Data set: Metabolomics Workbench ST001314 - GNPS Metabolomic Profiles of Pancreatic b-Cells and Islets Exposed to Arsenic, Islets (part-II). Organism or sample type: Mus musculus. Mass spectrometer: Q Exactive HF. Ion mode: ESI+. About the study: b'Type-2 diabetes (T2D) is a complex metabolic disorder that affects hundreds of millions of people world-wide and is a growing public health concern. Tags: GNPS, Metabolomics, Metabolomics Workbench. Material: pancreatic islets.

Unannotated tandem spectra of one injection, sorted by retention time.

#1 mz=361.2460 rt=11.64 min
361.249 Th / 100, 348.094 Th / 2, 347.138 Th / 13, 333.124 Th / 3, 330.137 Th / 3, 329.128 Th / 42, 319.164 Th / 3, 316.117 Th / 2, 315.112 Th / 8, 301.151 Th / 21, 300.145 Th / 3, 298.109 Th / 3, 297.110 Th / 9, 296.086 Th / 2, 295.088 Th / 18, 283.140 Th / 6, 277.075 Th / 2, 130.966 Th / 3, 112.956 Th / 2, 90.948 Th / 3, 72.937 Th / 3, 55.935 Th / 2

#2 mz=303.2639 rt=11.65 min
289.136 Th / 2, 289.070 Th / 3, 288.925 Th / 17, 275.121 Th / 7, 275.059 Th / 3, 274.907 Th / 4, 271.125 Th / 4, 270.918 Th / 6, 260.934 Th / 5, 257.109 Th / 4, 256.899 Th / 7, 237.102 Th / 6, 230.912 Th / 5, 219.089 Th / 14, 212.903 Th / 4, 211.064 Th / 2, 201.083 Th / 4, 90.977 Th / 3, 84.959 Th / 13, 60.081 Th / 100

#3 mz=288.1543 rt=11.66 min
288.154 Th / 100, 274.105 Th / 1, 273.209 Th / 1, 260.940 Th / 3, 257.117 Th / 5, 256.945 Th / 1, 242.929 Th / 12, 234.922 Th / 1, 229.074 Th / 1, 224.917 Th / 2, 220.935 Th / 8, 216.918 Th / 1, 214.933 Th / 1, 193.828 Th / 1, 90.976 Th / 13, 84.960 Th / 3, 56.965 Th / 1

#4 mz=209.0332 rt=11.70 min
181.005 Th / 4, 177.010 Th / 5, 162.998 Th / 26, 162.959 Th / 2, 149.012 Th / 2, 144.990 Th / 10, 120.981 Th / 4, 116.997 Th / 3, 102.970 Th / 15, 100.958 Th / 3, 98.987 Th / 5, 84.960 Th / 100

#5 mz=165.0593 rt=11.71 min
152.969 Th / 3, 138.030 Th / 3, 134.996 Th / 7, 125.039 Th / 2, 122.958 Th / 2, 121.016 Th / 7, 120.981 Th / 6, 120.020 Th / 14, 119.019 Th / 2, 116.986 Th / 7, 106.964 Th / 12, 106.004 Th / 2, 105.965 Th / 3, 104.964 Th / 3, 104.948 Th / 12, 102.970 Th / 15, 102.009 Th / 2, 91.939 Th / 3, 84.960 Th / 100, 70.980 Th / 2

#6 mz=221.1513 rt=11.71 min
221.151 Th / 100, 219.126 Th / 2, 207.007 Th / 5, 206.929 Th / 2, 203.065 Th / 2, 193.982 Th / 2, 192.980 Th / 7, 189.123 Th / 2, 189.043 Th / 2, 179.024 Th / 1, 175.026 Th / 6, 174.996 Th / 2, 172.115 Th / 1, 163.111 Th / 2, 161.130 Th / 1, 145.102 Th / 2, 116.053 Th / 2, 106.086 Th / 16, 102.970 Th / 2, 90.977 Th / 45, 84.959 Th / 14

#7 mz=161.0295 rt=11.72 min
159.013 Th / 7, 147.041 Th / 12, 147.016 Th / 9, 146.972 Th / 16, 137.026 Th / 3, 133.064 Th / 2, 133.025 Th / 21, 132.958 Th / 17, 130.943 Th / 2, 129.030 Th / 98, 128.964 Th / 3, 127.035 Th / 43, 119.950 Th / 3, 119.016 Th / 6, 115.015 Th / 100, 114.948 Th / 11, 113.019 Th / 14, 105.003 Th / 2, 102.948 Th / 2, 97.004 Th / 4, 96.938 Th / 18, 88.021 Th / 3

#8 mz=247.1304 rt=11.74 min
247.128 Th / 100, 233.044 Th / 24, 232.927 Th / 65, 222.941 Th / 10, 219.090 Th / 10, 219.025 Th / 24, 218.954 Th / 12, 214.919 Th / 9, 204.934 Th / 20, 203.033 Th / 9, 202.924 Th / 7, 200.946 Th / 15, 189.017 Th / 16, 186.925 Th / 11, 185.909 Th / 8, 184.912 Th / 18, 183.911 Th / 7, 182.905 Th / 17, 176.938 Th / 15, 158.927 Th / 37, 113.070 Th / 6, 84.960 Th / 31

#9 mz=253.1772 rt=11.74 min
240.941 Th / 4, 239.938 Th / 5, 238.992 Th / 6, 238.945 Th / 24, 224.938 Th / 34, 222.154 Th / 5, 221.151 Th / 100, 220.938 Th / 4, 208.976 Th / 9, 206.928 Th / 28, 197.119 Th / 4, 196.940 Th / 3, 188.919 Th / 11, 178.934 Th / 5, 160.923 Th / 10, 132.929 Th / 5, 123.043 Th / 6, 98.984 Th / 20, 90.977 Th / 15, 84.960 Th / 24, 76.002 Th / 3

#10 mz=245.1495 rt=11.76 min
245.150 Th / 100, 231.969 Th / 10, 231.050 Th / 5, 230.958 Th / 2, 227.975 Th / 2, 227.182 Th / 4, 219.932 Th / 5, 217.954 Th / 20, 217.032 Th / 3, 213.959 Th / 11, 213.042 Th / 2, 203.937 Th / 7, 201.922 Th / 17, 199.943 Th / 11, 198.985 Th / 5, 186.936 Th / 2, 185.928 Th / 4, 183.912 Th / 31, 168.926 Th / 3, 157.097 Th / 10, 84.960 Th / 4, 55.935 Th / 2

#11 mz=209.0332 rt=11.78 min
181.005 Th / 4, 177.009 Th / 5, 162.998 Th / 26, 162.960 Th / 2, 149.012 Th / 3, 144.990 Th / 10, 120.981 Th / 4, 116.998 Th / 2, 102.970 Th / 15, 100.958 Th / 3, 98.987 Th / 5, 84.960 Th / 100

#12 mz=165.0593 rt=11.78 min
152.970 Th / 3, 138.031 Th / 4, 134.996 Th / 7, 125.039 Th / 2, 121.016 Th / 7, 120.981 Th / 5, 120.020 Th / 15, 119.019 Th / 2, 116.986 Th / 7, 106.964 Th / 13, 105.965 Th / 3, 104.964 Th / 3, 104.948 Th / 13, 102.970 Th / 15, 102.009 Th / 2, 91.939 Th / 3, 84.960 Th / 100, 70.980 Th / 2

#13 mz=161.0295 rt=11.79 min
159.013 Th / 9, 147.041 Th / 12, 147.016 Th / 10, 146.972 Th / 15, 137.031 Th / 2, 133.065 Th / 2, 133.025 Th / 19, 132.958 Th / 18, 129.030 Th / 98, 128.964 Th / 2, 127.034 Th / 42, 119.951 Th / 4, 119.016 Th / 6, 116.965 Th / 2, 115.014 Th / 100, 114.948 Th / 11, 113.019 Th / 13, 103.939 Th / 2, 102.948 Th / 3, 97.003 Th / 4, 96.937 Th / 17, 88.022 Th / 2

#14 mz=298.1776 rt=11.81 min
288.185 Th / 3, 285.157 Th / 6, 284.152 Th / 100, 283.915 Th / 4, 282.139 Th / 7, 270.913 Th / 3, 269.909 Th / 7, 266.141 Th / 14, 264.128 Th / 4, 253.866 Th / 6, 252.897 Th / 2, 251.911 Th / 4, 241.915 Th / 3, 237.909 Th / 5, 206.931 Th / 2, 178.897 Th / 2, 169.152 Th / 2, 84.960 Th / 9

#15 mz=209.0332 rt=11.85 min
181.005 Th / 4, 177.009 Th / 5, 162.998 Th / 26, 162.959 Th / 2, 149.012 Th / 2, 144.990 Th / 9, 120.981 Th / 3, 116.998 Th / 2, 102.970 Th / 14, 100.958 Th / 3, 98.986 Th / 5, 84.960 Th / 100

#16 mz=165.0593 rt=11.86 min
152.970 Th / 3, 138.030 Th / 3, 134.996 Th / 7, 125.039 Th / 2, 122.959 Th / 2, 121.017 Th / 7, 120.981 Th / 5, 120.020 Th / 15, 119.019 Th / 2, 116.986 Th / 7, 106.964 Th / 14, 105.965 Th / 3, 104.964 Th / 3, 104.948 Th / 13, 102.970 Th / 15, 102.009 Th / 3, 91.939 Th / 3, 84.960 Th / 100, 70.980 Th / 2

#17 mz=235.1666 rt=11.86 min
225.064 Th / 5, 220.983 Th / 3, 220.907 Th / 3, 218.802 Th / 4, 208.056 Th / 4, 207.054 Th / 100, 207.016 Th / 4, 203.064 Th / 3, 189.043 Th / 41, 181.038 Th / 7, 179.107 Th / 7, 172.114 Th / 4, 163.055 Th / 4, 163.028 Th / 41, 145.018 Th / 14, 119.002 Th / 15, 100.991 Th / 14, 90.976 Th / 4, 84.960 Th / 9, 80.948 Th / 3, 57.070 Th / 3, 56.965 Th / 5

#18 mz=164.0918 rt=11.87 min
150.969 Th / 24, 149.973 Th / 12, 135.956 Th / 11, 132.958 Th / 31, 131.961 Th / 17, 122.974 Th / 15, 119.019 Th / 74, 118.942 Th / 16, 117.946 Th / 53, 105.935 Th / 16, 104.963 Th / 100, 101.008 Th / 28, 99.935 Th / 57, 90.948 Th / 22, 88.968 Th / 42, 87.972 Th / 11, 86.992 Th / 9, 86.953 Th / 11, 74.953 Th / 20, 72.937 Th / 21, 68.982 Th / 13, 56.942 Th / 11

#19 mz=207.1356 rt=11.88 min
207.137 Th / 88, 193.972 Th / 11, 192.969 Th / 46, 183.018 Th / 10, 178.991 Th / 11, 178.958 Th / 53, 177.957 Th / 10, 165.007 Th / 20, 164.978 Th / 23, 161.961 Th / 11, 161.009 Th / 12, 160.961 Th / 86, 147.117 Th / 11, 146.996 Th / 15, 146.967 Th / 36, 145.964 Th / 10, 142.950 Th / 49, 102.970 Th / 10, 100.991 Th / 9, 99.960 Th / 12, 98.959 Th / 100, 84.960 Th / 59

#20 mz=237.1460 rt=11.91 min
237.150 Th / 100, 223.019 Th / 5, 222.975 Th / 39, 219.139 Th / 3, 218.980 Th / 3, 208.961 Th / 26, 206.983 Th / 7, 205.014 Th / 17, 204.967 Th / 12, 192.964 Th / 23, 190.999 Th / 22, 190.954 Th / 14, 179.108 Th / 6, 177.092 Th / 3, 177.010 Th / 4, 174.956 Th / 8, 163.004 Th / 11, 144.994 Th / 4, 121.103 Th / 3, 119.086 Th / 3, 90.977 Th / 14, 84.960 Th / 15

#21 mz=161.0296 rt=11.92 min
159.014 Th / 8, 147.041 Th / 11, 147.016 Th / 10, 146.972 Th / 15, 137.030 Th / 2, 133.025 Th / 20, 132.958 Th / 17, 129.030 Th / 100, 128.964 Th / 2, 127.034 Th / 45, 119.951 Th / 3, 119.016 Th / 7, 115.014 Th / 97, 114.948 Th / 12, 113.019 Th / 15, 105.003 Th / 3, 102.948 Th / 3, 97.004 Th / 3, 96.938 Th / 18, 95.009 Th / 2, 88.022 Th / 3, 83.930 Th / 2

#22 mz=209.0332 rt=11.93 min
181.007 Th / 4, 177.010 Th / 6, 162.997 Th / 29, 162.959 Th / 3, 144.990 Th / 9, 120.981 Th / 4, 116.997 Th / 3, 102.970 Th / 16, 100.958 Th / 3, 98.987 Th / 5, 84.960 Th / 100

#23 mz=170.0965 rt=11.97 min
170.098 Th / 52, 157.018 Th / 100, 155.002 Th / 6, 143.002 Th / 9, 128.986 Th / 13, 124.969 Th / 5, 114.971 Th / 10, 110.957 Th / 7, 109.960 Th / 4, 108.959 Th / 2, 108.941 Th / 7, 107.944 Th / 3, 106.960 Th / 5, 96.960 Th / 2, 92.049 Th / 3, 89.071 Th / 9, 88.953 Th / 22, 83.085 Th / 2, 78.950 Th / 4, 74.931 Th / 10, 72.044 Th / 4

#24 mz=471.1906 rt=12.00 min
471.187 Th / 100, 453.174 Th / 4, 415.790 Th / 5, 415.341 Th / 3, 319.103 Th / 5, 315.115 Th / 4, 301.095 Th / 36, 283.083 Th / 17, 263.078 Th / 15, 259.083 Th / 4, 245.069 Th / 55, 241.072 Th / 6, 227.112 Th / 4, 227.059 Th / 38, 209.048 Th / 6, 54.977 Th / 3

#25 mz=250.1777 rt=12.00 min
236.991 Th / 67, 235.995 Th / 8, 235.944 Th / 6, 222.978 Th / 7, 221.905 Th / 8, 220.997 Th / 14, 219.054 Th / 11, 218.980 Th / 33, 218.124 Th / 32, 206.979 Th / 100, 205.984 Th / 16, 205.010 Th / 33, 204.971 Th / 8, 192.965 Th / 16, 188.969 Th / 40, 187.972 Th / 10, 174.953 Th / 7, 98.984 Th / 40, 84.959 Th / 14

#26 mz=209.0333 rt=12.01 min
181.005 Th / 3, 177.009 Th / 5, 162.998 Th / 27, 162.960 Th / 2, 149.011 Th / 2, 144.990 Th / 11, 120.981 Th / 3, 116.998 Th / 2, 102.970 Th / 13, 100.958 Th / 3, 98.987 Th / 6, 84.960 Th / 100

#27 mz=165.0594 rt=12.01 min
152.970 Th / 4, 138.031 Th / 4, 134.996 Th / 7, 125.039 Th / 2, 122.959 Th / 2, 121.017 Th / 8, 120.981 Th / 5, 120.020 Th / 15, 119.019 Th / 2, 116.986 Th / 7, 106.964 Th / 14, 105.965 Th / 4, 104.964 Th / 3, 104.948 Th / 14, 102.970 Th / 15, 102.009 Th / 3, 91.939 Th / 3, 84.960 Th / 100, 70.980 Th / 3

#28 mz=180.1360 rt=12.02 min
134.996 Th / 10, 120.981 Th / 4, 116.986 Th / 9, 102.970 Th / 15, 84.960 Th / 100

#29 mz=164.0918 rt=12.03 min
150.969 Th / 23, 149.972 Th / 12, 137.029 Th / 9, 135.957 Th / 10, 132.958 Th / 30, 131.962 Th / 17, 122.974 Th / 16, 119.019 Th / 74, 118.943 Th / 15, 117.946 Th / 49, 105.935 Th / 15, 104.963 Th / 100, 101.008 Th / 28, 99.935 Th / 54, 90.948 Th / 21, 88.968 Th / 38, 87.971 Th / 10, 86.953 Th / 10, 74.953 Th / 18, 72.937 Th / 20, 68.982 Th / 12, 56.942 Th / 11

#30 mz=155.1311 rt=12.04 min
141.013 Th / 57, 140.941 Th / 2, 127.035 Th / 11, 124.954 Th / 2, 123.003 Th / 9, 122.975 Th / 3, 122.929 Th / 2, 113.019 Th / 100, 111.023 Th / 2, 108.987 Th / 2, 108.959 Th / 15, 106.944 Th / 13, 99.003 Th / 11, 95.008 Th / 6, 90.903 Th / 4, 80.993 Th / 3, 60.081 Th / 15

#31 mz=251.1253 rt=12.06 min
237.992 Th / 6, 236.991 Th / 66, 222.976 Th / 6, 220.995 Th / 12, 219.051 Th / 13, 218.981 Th / 41, 207.978 Th / 8, 206.979 Th / 100, 205.120 Th / 49, 205.010 Th / 34, 204.969 Th / 7, 192.963 Th / 15, 188.968 Th / 39, 186.999 Th / 4, 174.995 Th / 7, 174.957 Th / 6, 135.913 Th / 4, 98.984 Th / 45, 84.959 Th / 11

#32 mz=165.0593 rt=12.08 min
152.970 Th / 3, 138.030 Th / 3, 134.996 Th / 6, 125.039 Th / 2, 121.017 Th / 7, 120.981 Th / 4, 120.020 Th / 16, 119.019 Th / 2, 116.986 Th / 7, 106.964 Th / 15, 105.965 Th / 3, 104.963 Th / 3, 104.948 Th / 15, 102.970 Th / 12, 102.009 Th / 3, 91.939 Th / 4, 84.960 Th / 100, 70.980 Th / 3

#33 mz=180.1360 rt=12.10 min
134.996 Th / 10, 120.981 Th / 4, 116.986 Th / 9, 102.970 Th / 15, 84.960 Th / 100

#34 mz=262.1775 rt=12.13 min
262.180 Th / 100, 248.972 Th / 3, 248.903 Th / 7, 238.918 Th / 2, 234.962 Th / 12, 233.972 Th / 2, 220.906 Th / 3, 216.951 Th / 14, 216.053 Th / 2, 210.922 Th / 2, 205.939 Th / 2, 198.942 Th / 2, 192.910 Th / 6, 174.900 Th / 6, 84.960 Th / 16

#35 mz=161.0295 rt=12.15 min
159.014 Th / 6, 147.041 Th / 13, 147.016 Th / 9, 146.972 Th / 15, 137.031 Th / 2, 133.064 Th / 2, 133.025 Th / 19, 132.958 Th / 15, 129.030 Th / 95, 127.034 Th / 43, 119.951 Th / 3, 119.016 Th / 6, 116.965 Th / 2, 115.014 Th / 100, 114.948 Th / 11, 113.019 Th / 14, 105.003 Th / 2, 102.948 Th / 2, 101.059 Th / 2, 97.004 Th / 4, 96.938 Th / 15, 88.022 Th / 3

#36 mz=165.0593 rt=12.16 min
152.970 Th / 3, 138.030 Th / 4, 134.996 Th / 7, 134.036 Th / 2, 125.039 Th / 2, 122.959 Th / 2, 121.016 Th / 8, 120.981 Th / 5, 120.020 Th / 17, 119.019 Th / 3, 116.986 Th / 7, 106.964 Th / 15, 105.965 Th / 3, 104.964 Th / 3, 104.948 Th / 15, 102.970 Th / 14, 102.009 Th / 3, 91.939 Th / 3, 88.990 Th / 2, 87.994 Th / 2, 84.960 Th / 100, 70.980 Th / 3

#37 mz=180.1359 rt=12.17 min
134.996 Th / 10, 120.981 Th / 4, 116.986 Th / 9, 102.970 Th / 15, 84.960 Th / 100

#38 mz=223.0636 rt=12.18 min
223.063 Th / 100, 209.011 Th / 13, 207.032 Th / 16, 194.979 Th / 3, 191.979 Th / 2, 191.104 Th / 5, 191.023 Th / 7, 177.996 Th / 4, 177.965 Th / 10, 177.055 Th / 2, 163.977 Th / 7, 163.028 Th / 7, 162.995 Th / 2, 159.981 Th / 3, 149.962 Th / 4, 149.023 Th / 7, 145.967 Th / 9, 145.018 Th / 2, 127.956 Th / 3, 90.947 Th / 3, 84.959 Th / 7, 73.046 Th / 3

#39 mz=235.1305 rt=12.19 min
235.128 Th / 100, 221.072 Th / 2, 221.029 Th / 2, 217.159 Th / 2, 208.054 Th / 2, 207.054 Th / 45, 207.010 Th / 2, 206.926 Th / 2, 189.043 Th / 18, 181.036 Th / 2, 179.104 Th / 3, 172.114 Th / 2, 163.028 Th / 20, 162.999 Th / 2, 145.017 Th / 6, 119.001 Th / 6, 116.052 Th / 2, 100.991 Th / 8, 90.976 Th / 2, 84.959 Th / 4, 57.070 Th / 2, 56.965 Th / 3

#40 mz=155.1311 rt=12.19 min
141.013 Th / 55, 140.941 Th / 3, 127.034 Th / 10, 123.003 Th / 9, 122.975 Th / 3, 120.959 Th / 2, 113.019 Th / 100, 108.988 Th / 2, 108.959 Th / 15, 106.944 Th / 14, 99.003 Th / 10, 95.008 Th / 7, 90.903 Th / 4, 80.993 Th / 4, 60.081 Th / 16

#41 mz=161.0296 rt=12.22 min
159.013 Th / 5, 147.041 Th / 13, 147.016 Th / 10, 146.972 Th / 14, 133.065 Th / 2, 133.025 Th / 20, 132.959 Th / 17, 129.030 Th / 98, 128.965 Th / 2, 127.035 Th / 45, 119.950 Th / 3, 119.016 Th / 7, 115.015 Th / 100, 114.948 Th / 11, 113.019 Th / 14, 105.003 Th / 2, 102.948 Th / 2, 97.004 Th / 4, 96.938 Th / 15, 88.022 Th / 2

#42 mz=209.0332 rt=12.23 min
181.006 Th / 3, 177.008 Th / 5, 162.996 Th / 24, 162.959 Th / 2, 149.011 Th / 2, 144.990 Th / 10, 120.981 Th / 2, 116.997 Th / 2, 102.970 Th / 13, 100.958 Th / 3, 98.986 Th / 5, 84.960 Th / 100

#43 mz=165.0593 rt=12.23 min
152.969 Th / 3, 138.030 Th / 4, 134.996 Th / 8, 134.036 Th / 2, 125.039 Th / 3, 122.958 Th / 3, 121.016 Th / 8, 120.981 Th / 6, 120.020 Th / 18, 119.019 Th / 3, 116.986 Th / 7, 106.964 Th / 15, 106.004 Th / 2, 105.965 Th / 4, 104.963 Th / 3, 104.948 Th / 15, 102.970 Th / 15, 102.009 Th / 3, 91.939 Th / 3, 88.990 Th / 2, 84.960 Th / 100, 70.980 Th / 3

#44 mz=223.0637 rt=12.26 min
223.063 Th / 100, 209.010 Th / 17, 207.071 Th / 2, 207.031 Th / 25, 191.103 Th / 4, 191.024 Th / 4, 177.996 Th / 3, 177.964 Th / 7, 163.977 Th / 5, 163.028 Th / 5, 159.983 Th / 2, 149.960 Th / 2, 149.023 Th / 4, 145.967 Th / 8, 145.017 Th / 2, 127.956 Th / 4, 114.943 Th / 1, 105.934 Th / 2, 84.960 Th / 6, 74.951 Th / 2, 73.047 Th / 5

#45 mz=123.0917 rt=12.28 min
123.095 Th / 100, 120.959 Th / 3, 113.019 Th / 3, 109.966 Th / 3, 109.031 Th / 2, 108.959 Th / 22, 106.943 Th / 38, 105.070 Th / 2, 99.004 Th / 2, 96.045 Th / 2, 95.951 Th / 2, 95.085 Th / 2, 94.943 Th / 5, 93.935 Th / 8, 90.948 Th / 2, 81.070 Th / 5, 77.941 Th / 4, 76.933 Th / 2, 67.054 Th / 2, 60.938 Th / 5, 59.941 Th / 2, 59.930 Th / 4

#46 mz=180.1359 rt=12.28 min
134.996 Th / 10, 120.981 Th / 4, 116.986 Th / 9, 102.970 Th / 15, 84.960 Th / 100

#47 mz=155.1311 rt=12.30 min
141.013 Th / 58, 140.941 Th / 3, 127.034 Th / 11, 124.954 Th / 2, 123.003 Th / 10, 122.974 Th / 3, 122.930 Th / 2, 113.019 Th / 100, 111.023 Th / 3, 108.959 Th / 17, 106.943 Th / 16, 99.003 Th / 10, 95.008 Th / 6, 90.903 Th / 4, 80.993 Th / 3, 60.081 Th / 19

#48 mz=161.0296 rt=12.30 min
159.012 Th / 5, 147.041 Th / 11, 147.017 Th / 7, 146.972 Th / 13, 133.025 Th / 16, 132.959 Th / 13, 130.944 Th / 2, 129.030 Th / 95, 128.964 Th / 3, 127.035 Th / 41, 119.951 Th / 2, 119.016 Th / 5, 115.015 Th / 100, 114.948 Th / 9, 113.019 Th / 14, 97.004 Th / 4, 96.938 Th / 15, 95.009 Th / 2

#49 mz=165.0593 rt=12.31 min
152.969 Th / 4, 139.027 Th / 2, 138.954 Th / 2, 138.030 Th / 4, 134.996 Th / 8, 134.036 Th / 3, 125.039 Th / 3, 122.958 Th / 3, 121.016 Th / 9, 120.981 Th / 6, 120.020 Th / 17, 119.019 Th / 3, 116.986 Th / 7, 106.964 Th / 16, 105.965 Th / 4, 104.963 Th / 3, 104.948 Th / 16, 102.970 Th / 16, 102.010 Th / 3, 91.939 Th / 4, 84.960 Th / 100, 70.980 Th / 2

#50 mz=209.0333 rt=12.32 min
181.005 Th / 4, 177.009 Th / 5, 162.997 Th / 26, 162.959 Th / 2, 149.011 Th / 2, 144.990 Th / 9, 120.981 Th / 4, 116.998 Th / 2, 102.970 Th / 15, 100.958 Th / 3, 98.986 Th / 5, 84.960 Th / 100

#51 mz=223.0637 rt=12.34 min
223.062 Th / 100, 209.011 Th / 19, 208.033 Th / 2, 207.070 Th / 2, 207.032 Th / 26, 192.983 Th / 2, 191.105 Th / 2, 191.022 Th / 5, 177.998 Th / 2, 177.967 Th / 5, 163.976 Th / 3, 163.027 Th / 5, 159.981 Th / 2, 149.961 Th / 2, 149.023 Th / 3, 145.966 Th / 6, 145.016 Th / 2, 127.956 Th / 3, 105.934 Th / 2, 91.057 Th / 2, 84.960 Th / 4, 73.047 Th / 4

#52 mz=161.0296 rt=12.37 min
159.013 Th / 5, 147.041 Th / 11, 147.016 Th / 8, 146.973 Th / 14, 137.026 Th / 3, 133.064 Th / 2, 133.025 Th / 17, 132.958 Th / 14, 129.030 Th / 95, 127.034 Th / 42, 119.951 Th / 2, 119.016 Th / 6, 115.014 Th / 100, 114.948 Th / 10, 113.019 Th / 14, 97.004 Th / 4, 96.938 Th / 15, 95.009 Th / 2, 88.022 Th / 2, 86.993 Th / 2

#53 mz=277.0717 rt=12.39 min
277.072 Th / 100, 263.942 Th / 2, 262.984 Th / 2, 262.928 Th / 3, 249.937 Th / 2, 248.936 Th / 3, 235.171 Th / 2, 232.923 Th / 2, 231.053 Th / 3, 202.895 Th / 1, 173.078 Th / 2, 84.960 Th / 3, 57.070 Th / 1

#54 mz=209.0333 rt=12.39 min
181.004 Th / 4, 177.010 Th / 6, 162.997 Th / 26, 162.959 Th / 2, 149.012 Th / 2, 144.990 Th / 9, 120.981 Th / 3, 102.970 Th / 13, 100.958 Th / 3, 98.986 Th / 5, 84.960 Th / 100

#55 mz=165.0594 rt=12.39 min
152.970 Th / 4, 138.953 Th / 2, 138.030 Th / 4, 134.996 Th / 7, 134.035 Th / 2, 125.039 Th / 2, 122.959 Th / 3, 121.016 Th / 8, 120.981 Th / 5, 120.020 Th / 18, 119.019 Th / 3, 116.986 Th / 7, 106.964 Th / 17, 105.965 Th / 4, 104.964 Th / 4, 104.948 Th / 16, 102.970 Th / 14, 102.009 Th / 3, 91.939 Th / 4, 87.994 Th / 2, 84.960 Th / 100, 70.980 Th / 3

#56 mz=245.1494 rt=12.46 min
245.150 Th / 100, 231.969 Th / 8, 231.050 Th / 5, 219.932 Th / 3, 217.954 Th / 16, 217.033 Th / 2, 213.960 Th / 7, 213.041 Th / 1, 213.001 Th / 1, 203.939 Th / 5, 201.922 Th / 11, 199.943 Th / 7, 198.991 Th / 3, 189.049 Th / 2, 186.936 Th / 1, 185.929 Th / 3, 183.949 Th / 1, 183.912 Th / 24, 168.926 Th / 1, 157.097 Th / 9, 84.960 Th / 3, 55.934 Th / 1

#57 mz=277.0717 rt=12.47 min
277.075 Th / 100, 262.986 Th / 2, 262.928 Th / 4, 249.936 Th / 1, 248.937 Th / 2, 245.153 Th / 3, 232.924 Th / 2, 231.053 Th / 2, 230.923 Th / 1, 220.903 Th / 1, 173.079 Th / 2, 171.137 Th / 6, 121.101 Th / 2, 119.085 Th / 1, 90.977 Th / 1, 84.960 Th / 3, 57.070 Th / 1

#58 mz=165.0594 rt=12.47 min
152.969 Th / 4, 138.953 Th / 2, 138.030 Th / 5, 134.996 Th / 7, 134.035 Th / 2, 125.039 Th / 2, 122.958 Th / 3, 121.016 Th / 10, 120.981 Th / 6, 120.020 Th / 18, 119.019 Th / 3, 116.986 Th / 7, 106.964 Th / 17, 105.965 Th / 4, 104.963 Th / 4, 104.948 Th / 17, 102.970 Th / 15, 102.009 Th / 3, 91.939 Th / 4, 88.990 Th / 3, 84.960 Th / 100, 70.980 Th / 3

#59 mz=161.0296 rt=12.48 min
159.013 Th / 4, 147.041 Th / 12, 147.016 Th / 9, 146.973 Th / 13, 133.064 Th / 2, 133.025 Th / 18, 132.959 Th / 14, 129.030 Th / 95, 128.965 Th / 3, 127.034 Th / 45, 119.951 Th / 2, 119.016 Th / 6, 115.014 Th / 100, 114.948 Th / 10, 113.019 Th / 14, 105.003 Th / 2, 103.939 Th / 2, 102.948 Th / 2, 97.004 Th / 4, 96.938 Th / 15, 88.022 Th / 2, 86.993 Th / 2

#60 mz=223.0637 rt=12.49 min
223.062 Th / 100, 219.234 Th / 2, 209.011 Th / 15, 207.033 Th / 23, 191.980 Th / 2, 191.105 Th / 4, 191.021 Th / 5, 177.994 Th / 4, 177.962 Th / 8, 163.976 Th / 6, 163.028 Th / 7, 159.983 Th / 3, 149.960 Th / 2, 149.023 Th / 4, 145.967 Th / 7, 145.017 Th / 2, 127.956 Th / 3, 95.085 Th / 2, 91.057 Th / 2, 90.948 Th / 2, 84.959 Th / 5, 73.047 Th / 3

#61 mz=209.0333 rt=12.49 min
181.005 Th / 3, 177.008 Th / 5, 162.997 Th / 24, 162.959 Th / 2, 144.990 Th / 9, 120.980 Th / 3, 116.998 Th / 2, 102.970 Th / 14, 100.958 Th / 3, 98.986 Th / 5, 84.960 Th / 100

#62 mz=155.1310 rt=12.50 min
141.014 Th / 56, 140.941 Th / 2, 127.034 Th / 11, 123.003 Th / 9, 122.975 Th / 3, 113.019 Th / 100, 108.988 Th / 2, 108.959 Th / 16, 106.943 Th / 16, 99.003 Th / 10, 95.008 Th / 7, 90.903 Th / 4, 80.993 Th / 3, 60.081 Th / 18

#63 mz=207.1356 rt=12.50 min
207.137 Th / 69, 193.971 Th / 11, 192.969 Th / 60, 179.956 Th / 10, 178.994 Th / 11, 178.957 Th / 61, 177.956 Th / 10, 174.971 Th / 14, 165.008 Th / 17, 164.977 Th / 22, 163.974 Th / 12, 161.011 Th / 10, 160.960 Th / 98, 146.995 Th / 14, 146.968 Th / 33, 143.950 Th / 11, 142.949 Th / 43, 103.948 Th / 10, 102.970 Th / 10, 99.961 Th / 12, 98.959 Th / 100, 84.960 Th / 50
